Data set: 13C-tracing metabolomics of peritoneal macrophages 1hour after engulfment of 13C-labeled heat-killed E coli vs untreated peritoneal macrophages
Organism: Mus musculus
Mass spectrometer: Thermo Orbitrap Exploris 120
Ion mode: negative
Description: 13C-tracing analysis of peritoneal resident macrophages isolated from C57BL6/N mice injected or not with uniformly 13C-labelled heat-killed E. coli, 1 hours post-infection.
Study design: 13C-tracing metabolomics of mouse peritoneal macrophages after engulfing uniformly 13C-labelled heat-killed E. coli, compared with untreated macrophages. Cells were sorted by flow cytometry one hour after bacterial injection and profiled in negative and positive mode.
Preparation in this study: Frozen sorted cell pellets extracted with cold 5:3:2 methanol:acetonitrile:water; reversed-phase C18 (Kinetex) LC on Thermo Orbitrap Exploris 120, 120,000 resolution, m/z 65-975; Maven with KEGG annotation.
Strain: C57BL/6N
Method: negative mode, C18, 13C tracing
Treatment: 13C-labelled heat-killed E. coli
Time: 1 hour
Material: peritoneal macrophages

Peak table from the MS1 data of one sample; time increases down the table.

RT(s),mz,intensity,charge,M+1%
40,572.939,1.2e5,-,-
40,183.014,1.2e5,-,-
40,550.947,1.2e5,-,-
40,430.897,1.1e5,-,-
40,443.014,9.2e4,-,-
40,281.249,8.2e4,-,-
41,420.933,9.8e5,-,-
41,564.874,9.4e5,-,-
41,460.926,9.4e5,-,-
41,262.955,6.9e5,-,-
41,526.897,5.5e5,-,-
41,302.948,5.2e5,-,-
41,694.800,5.0e5,-,-
41,478.906,3.4e5,-,-
41,340.945,3.3e5,-,-
41,532.926,3.1e5,-,-
41,248.939,2.8e5,-,-
41,572.890,2.8e5,-,-
41,330.943,2.7e5,-,-
41,370.935,2.5e5,-,-
41,205.974,2.5e5,-,-
41,596.879,2.3e5,-,-
41,672.855,2.0e5,-,-
41,470.890,1.9e5,-,-
41,662.852,1.7e5,-,-
41,702.844,1.6e5,-,-
41,508.848,1.6e5,-,-
41,403.000,1.5e5,-,-
41,518.910,1.4e5,-,-
41,590.968,1.4e5,-,-
41,142.975,1.4e5,-,-
41,355.901,9.0e4,-,-
41,522.864,8.6e5,-,-
41,670.839,6.1e5,-,-
41,652.789,4.3e5,1,32
41,402.884,3.3e5,-,-
41,369.980,3.0e5,-,-
41,449.885,2.3e5,-,-
41,710.774,2.2e5,-,-
41,692.782,2.1e5,-,-
